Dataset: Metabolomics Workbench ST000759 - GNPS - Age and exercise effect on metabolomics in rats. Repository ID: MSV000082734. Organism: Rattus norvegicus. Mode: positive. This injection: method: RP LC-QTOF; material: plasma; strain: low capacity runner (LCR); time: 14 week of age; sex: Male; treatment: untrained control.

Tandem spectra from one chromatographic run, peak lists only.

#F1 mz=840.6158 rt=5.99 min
strong (>30%): 782.564
medium (5-30%): 184.073

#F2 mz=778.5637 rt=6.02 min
strong (>30%): 719.458 595.465
medium (5-30%): 573.484 184.072 146.981
weak (<5%): 751.568 728.509

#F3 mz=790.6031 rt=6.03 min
strong (>30%): 732.548 731.456 607.466
medium (5-30%): 184.072 369.351 404.385 649.518

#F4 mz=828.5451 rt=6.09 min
strong (>30%): 828.545
medium (5-30%): 769.473 645.482
weak (<5%): 623.499 770.564

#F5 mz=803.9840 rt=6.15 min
strong (>30%): 783.567 782.561 184.072 784.565
medium (5-30%): 758.564 621.477 745.469
weak (<5%): 185.075

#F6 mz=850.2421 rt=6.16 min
strong (>30%): 850.240 355.067
medium (5-30%): 371.099 445.117 429.087 815.208 341.016 281.052
weak (<5%): 266.999 503.106 223.062 519.134 297.080 806.566

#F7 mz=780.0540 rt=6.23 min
strong (>30%): 759.564 758.561 760.568 184.074
medium (5-30%): 185.077

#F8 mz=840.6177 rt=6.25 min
strong (>30%): 782.560
medium (5-30%): 184.073

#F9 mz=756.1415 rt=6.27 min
strong (>30%): 184.074 579.540
medium (5-30%): 125.002

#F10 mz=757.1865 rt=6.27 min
strong (>30%): 184.073
medium (5-30%): 754.536 721.458

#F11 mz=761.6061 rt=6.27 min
strong (>30%): 184.073 185.076 186.078
medium (5-30%): 187.080 759.141

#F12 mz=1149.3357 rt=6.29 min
strong (>30%): 758.562 1149.329 780.543 782.560 781.547 759.565
medium (5-30%): 184.073 760.567

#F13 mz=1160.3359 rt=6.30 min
strong (>30%): 1160.321 780.542 758.561 804.543
medium (5-30%): 782.556 781.544 721.481
weak (<5%): 184.071 597.491

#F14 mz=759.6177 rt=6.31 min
strong (>30%): 184.073 185.075
medium (5-30%): 757.147 125.000
weak (<5%): 86.098 497.340

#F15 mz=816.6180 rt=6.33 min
strong (>30%): 758.565
medium (5-30%): 816.616 184.073

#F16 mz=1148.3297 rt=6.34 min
strong (>30%): 780.549 1148.327 758.564
medium (5-30%): 721.463 184.073 784.586
weak (<5%): 575.492

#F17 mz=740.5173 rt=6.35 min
strong (>30%): 599.500 740.518
medium (5-30%): 313.273

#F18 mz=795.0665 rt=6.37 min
strong (>30%): 795.058 785.581 784.581 184.072 758.562 781.548 780.544 759.572 782.565 786.591 783.568 579.528
medium (5-30%): 787.619 787.583

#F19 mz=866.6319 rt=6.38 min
strong (>30%): 808.579
medium (5-30%): 866.630 184.073

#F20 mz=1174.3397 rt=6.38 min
strong (>30%): 1174.339 806.564 784.580 780.551 758.567
medium (5-30%): 782.556 808.576 746.562 781.551 759.570 184.074 807.556 747.489 783.573

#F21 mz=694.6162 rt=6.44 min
strong (>30%): 579.531
medium (5-30%): 694.614

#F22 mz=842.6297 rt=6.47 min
strong (>30%): 784.578
medium (5-30%): 842.628 184.073

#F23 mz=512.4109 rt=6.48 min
strong (>30%): 512.411 327.199
medium (5-30%): 133.085 495.387
weak (<5%): 89.063 177.110 239.152

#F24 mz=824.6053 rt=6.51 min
strong (>30%): 824.606
medium (5-30%): 766.567 184.073
weak (<5%): 765.462 818.560

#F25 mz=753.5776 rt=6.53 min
strong (>30%): 753.581
medium (5-30%): 694.510 570.518

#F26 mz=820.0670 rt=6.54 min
strong (>30%): 184.072 636.497 820.064 760.489 809.579 807.562 806.553 808.576
medium (5-30%): 761.587 811.598 760.511 748.493 635.497 812.612

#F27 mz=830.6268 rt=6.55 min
strong (>30%): 772.579 771.487 647.497
medium (5-30%): 184.073
weak (<5%): 625.514

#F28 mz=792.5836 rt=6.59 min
strong (>30%): 792.584
medium (5-30%): 734.564 184.073

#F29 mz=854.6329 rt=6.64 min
strong (>30%): 796.579 854.622
medium (5-30%): 184.073

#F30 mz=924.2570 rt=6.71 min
strong (>30%): 924.261
medium (5-30%): 371.098 355.067 429.084 445.116 889.216 341.016 281.048
weak (<5%): 519.137 266.998 297.081 503.105 223.060 651.139

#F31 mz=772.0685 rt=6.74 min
strong (>30%): 760.575 761.583 184.073
medium (5-30%): 772.066 724.494 723.484 599.495 600.497
weak (<5%): 577.506 185.076

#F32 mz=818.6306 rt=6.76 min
strong (>30%): 760.578
medium (5-30%): 184.073

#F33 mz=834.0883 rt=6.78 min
strong (>30%): 184.072
medium (5-30%): 650.517 810.594 832.576 811.596 834.078 774.502

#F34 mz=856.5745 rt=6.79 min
strong (>30%): 856.575
medium (5-30%): 797.503 673.510
weak (<5%): 798.593 651.527

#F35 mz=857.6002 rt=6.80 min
strong (>30%): 798.505 674.512
medium (5-30%): 673.503 799.596 797.505 652.526
weak (<5%): 184.073

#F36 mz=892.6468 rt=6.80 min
strong (>30%): 834.595
medium (5-30%): 892.635 184.073

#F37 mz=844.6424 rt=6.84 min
strong (>30%): 786.594
medium (5-30%): 844.640 184.073

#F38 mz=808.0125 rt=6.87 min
strong (>30%): 787.598 786.591 788.598 184.072
medium (5-30%): 185.076

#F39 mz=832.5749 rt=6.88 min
strong (>30%): 832.576
medium (5-30%): 773.502 649.511
weak (<5%): 627.531 184.073 810.599

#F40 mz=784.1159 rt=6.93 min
strong (>30%): 184.073
medium (5-30%): 185.078 759.562 780.544 125.001 721.460
weak (<5%): 758.567 781.560 780.573

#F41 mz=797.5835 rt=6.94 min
strong (>30%): 786.595 184.073
medium (5-30%): 749.505 625.511
weak (<5%): 628.534

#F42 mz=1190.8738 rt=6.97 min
strong (>30%): 1190.870 808.575 786.594 809.580 787.598
medium (5-30%): 184.073 749.502
weak (<5%): 625.514

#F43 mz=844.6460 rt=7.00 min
strong (>30%): 786.595
medium (5-30%): 844.647 184.073

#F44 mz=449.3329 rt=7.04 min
strong (>30%): 449.337 59.063
weak (<5%): 350.343

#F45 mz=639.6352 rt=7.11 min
strong (>30%): 639.635 88.114
medium (5-30%): 534.520 552.528 264.269
weak (<5%): 516.513

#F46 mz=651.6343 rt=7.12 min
strong (>30%): 534.521 264.268 552.532
medium (5-30%): 651.634 516.510
weak (<5%): 282.277

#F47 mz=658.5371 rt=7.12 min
strong (>30%): 658.531 337.273 641.513
medium (5-30%): 623.497 361.271 576.520 287.235 593.370 311.254 339.289 387.291
weak (<5%): 311.044 339.271 269.225

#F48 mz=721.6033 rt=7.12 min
strong (>30%): 580.532
medium (5-30%): 184.072 579.528

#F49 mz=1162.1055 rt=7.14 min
strong (>30%): 610.584
medium (5-30%): 574.512 1162.099

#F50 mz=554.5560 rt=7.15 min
strong (>30%): 536.528 265.272
medium (5-30%): 264.266 266.275 518.515 283.282

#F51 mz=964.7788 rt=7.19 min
strong (>30%): 574.512
medium (5-30%): 964.766 413.270 929.636 579.540 784.568
weak (<5%): 813.593

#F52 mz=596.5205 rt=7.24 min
strong (>30%): 596.521 519.475 547.468 579.496
medium (5-30%): 561.483 277.180 463.417 529.465 299.259 337.273

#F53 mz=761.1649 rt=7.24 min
strong (>30%): 184.073 579.530
medium (5-30%): 580.532 492.346 604.400 185.077 625.921 125.001 493.346
weak (<5%): 628.256

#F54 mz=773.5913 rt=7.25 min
strong (>30%): 184.073 762.589
medium (5-30%): 185.075 725.503 579.540
weak (<5%): 601.513

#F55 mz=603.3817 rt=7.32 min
strong (>30%): 88.113
medium (5-30%): 89.120 279.112 547.243 335.180 271.204 269.140 215.145 59.066

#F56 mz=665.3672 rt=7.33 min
strong (>30%): 623.319 567.261 665.368 605.311
medium (5-30%): 215.142 511.200 271.204 259.067 417.158 159.080 279.115 361.093 549.244 297.121

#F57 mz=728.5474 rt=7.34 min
strong (>30%): 728.552 337.272
medium (5-30%): 392.291 587.536
weak (<5%): 339.287 460.281 294.317 710.539

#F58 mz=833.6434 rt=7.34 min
strong (>30%): 833.643
medium (5-30%): 774.571 650.579

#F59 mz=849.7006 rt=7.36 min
strong (>30%): 762.593
medium (5-30%): 791.618 184.073 790.545

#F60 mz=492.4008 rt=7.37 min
strong (>30%): 102.129 492.401
medium (5-30%): 475.296 363.170 419.232 307.110
weak (<5%): 149.025 100.114

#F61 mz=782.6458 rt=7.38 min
strong (>30%): 184.073 641.573
medium (5-30%): 723.489 640.570 764.634 599.497 639.566
weak (<5%): 602.586

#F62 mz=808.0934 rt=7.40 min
strong (>30%): 808.086
medium (5-30%): 788.602 748.558 506.360 624.568 504.342
weak (<5%): 184.074 749.506 625.517 505.345 665.948 606.539 605.555 720.533

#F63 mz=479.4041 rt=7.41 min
strong (>30%): 88.113
medium (5-30%): 89.117

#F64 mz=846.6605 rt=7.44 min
strong (>30%): 788.611
medium (5-30%): 846.660 184.073

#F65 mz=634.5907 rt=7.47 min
strong (>30%): 634.590 313.272 617.509
medium (5-30%): 599.499 239.147 361.273 287.235 269.227
weak (<5%): 133.086 339.285 337.271

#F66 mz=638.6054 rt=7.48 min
strong (>30%): 638.603
medium (5-30%): 311.293 283.262
weak (<5%): 621.306 509.185

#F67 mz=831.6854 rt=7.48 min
strong (>30%): 831.686
medium (5-30%): 184.073
weak (<5%): 773.633 465.344

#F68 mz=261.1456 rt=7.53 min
strong (>30%): 201.059 98.977 141.037 201.024 219.085
medium (5-30%): 99.976 140.003 101.066 141.005 174.109

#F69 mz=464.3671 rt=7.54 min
strong (>30%): 464.371 74.098
medium (5-30%): 341.013 419.324 447.123 88.115
weak (<5%): 447.360 171.136 343.026 417.320 149.033

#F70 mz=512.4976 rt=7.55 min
strong (>30%): 512.502 327.200
medium (5-30%): 256.263 283.262 133.086 495.380
weak (<5%): 495.469 177.110 89.059 495.397 239.151 283.171 274.275 177.119

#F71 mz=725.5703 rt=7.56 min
strong (>30%): 665.457 609.397
medium (5-30%): 413.267 335.123 664.450 652.410 552.342 708.493 666.491 553.325 542.493 496.270 608.393 59.064

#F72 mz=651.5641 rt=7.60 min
strong (>30%): 651.563
medium (5-30%): 59.063 88.114
weak (<5%): 534.527 534.506 261.103 633.621 563.415 403.220 184.069

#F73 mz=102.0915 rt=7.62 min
strong (>30%): 60.085 60.048
medium (5-30%): 102.092 58.069

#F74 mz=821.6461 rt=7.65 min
strong (>30%): 821.643
medium (5-30%): 762.572 638.579
weak (<5%): 763.599

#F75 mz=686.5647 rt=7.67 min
strong (>30%): 686.567 669.539 339.288
medium (5-30%): 387.286 651.528 313.253
weak (<5%): 337.273 295.243

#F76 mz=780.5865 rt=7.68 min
strong (>30%): 780.577
medium (5-30%): 389.302 392.292 639.568
weak (<5%): 721.480 597.483 361.271 420.322 512.314 762.571 184.073

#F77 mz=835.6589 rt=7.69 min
strong (>30%): 835.659
medium (5-30%): 776.588 652.596

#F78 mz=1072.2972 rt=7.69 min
strong (>30%): 1072.300
medium (5-30%): 371.099 355.069 429.084 776.589 652.598 445.117 1037.251 835.669 341.020
weak (<5%): 1037.278 281.054 519.137 281.041

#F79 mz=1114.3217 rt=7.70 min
strong (>30%): 1114.327
medium (5-30%): 836.654 835.653 833.155 820.146 59.063 833.641
weak (<5%): 835.684 809.612 809.648 819.645

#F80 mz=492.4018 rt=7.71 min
strong (>30%): 102.129 492.400
medium (5-30%): 475.294 363.172 307.107 419.229
weak (<5%): 251.051 100.112

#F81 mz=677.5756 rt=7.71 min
strong (>30%): 677.577
medium (5-30%): 579.530 59.063
weak (<5%): 379.276 123.115 284.275 380.277

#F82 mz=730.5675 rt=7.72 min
strong (>30%): 730.565
medium (5-30%): 339.289 392.289 589.555
weak (<5%): 367.319 420.314 294.314 311.258 184.074 712.550

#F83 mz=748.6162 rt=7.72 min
strong (>30%): 748.614
medium (5-30%): 184.073 607.561

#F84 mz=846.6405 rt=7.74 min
strong (>30%): 846.629 788.659
medium (5-30%): 184.073 787.558
weak (<5%): 787.668

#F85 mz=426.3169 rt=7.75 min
strong (>30%): 426.319
medium (5-30%): 417.319 264.265 162.947 222.017
weak (<5%): 100.113 184.078 136.930 88.115 404.324 86.098 101.064 118.923 102.134

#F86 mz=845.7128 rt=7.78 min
strong (>30%): 787.664
medium (5-30%): 787.596 845.705 184.074 758.568 786.551
weak (<5%): 683.635

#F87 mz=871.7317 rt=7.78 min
strong (>30%): 813.677
medium (5-30%): 184.073 871.731

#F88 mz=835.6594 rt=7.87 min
strong (>30%): 835.659
medium (5-30%): 776.587 652.595

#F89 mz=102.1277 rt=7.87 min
strong (>30%): 102.130 60.048 60.085
medium (5-30%): 58.069
weak (<5%): 74.101

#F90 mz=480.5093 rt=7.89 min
strong (>30%): 480.512 88.114
medium (5-30%): 89.117 420.316 411.314
weak (<5%): 90.122 445.365

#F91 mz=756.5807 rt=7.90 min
strong (>30%): 756.574
medium (5-30%): 337.274 420.323
weak (<5%): 615.568 184.073 697.476 365.306 366.137 392.302 721.596 577.515 573.479 551.492 696.468
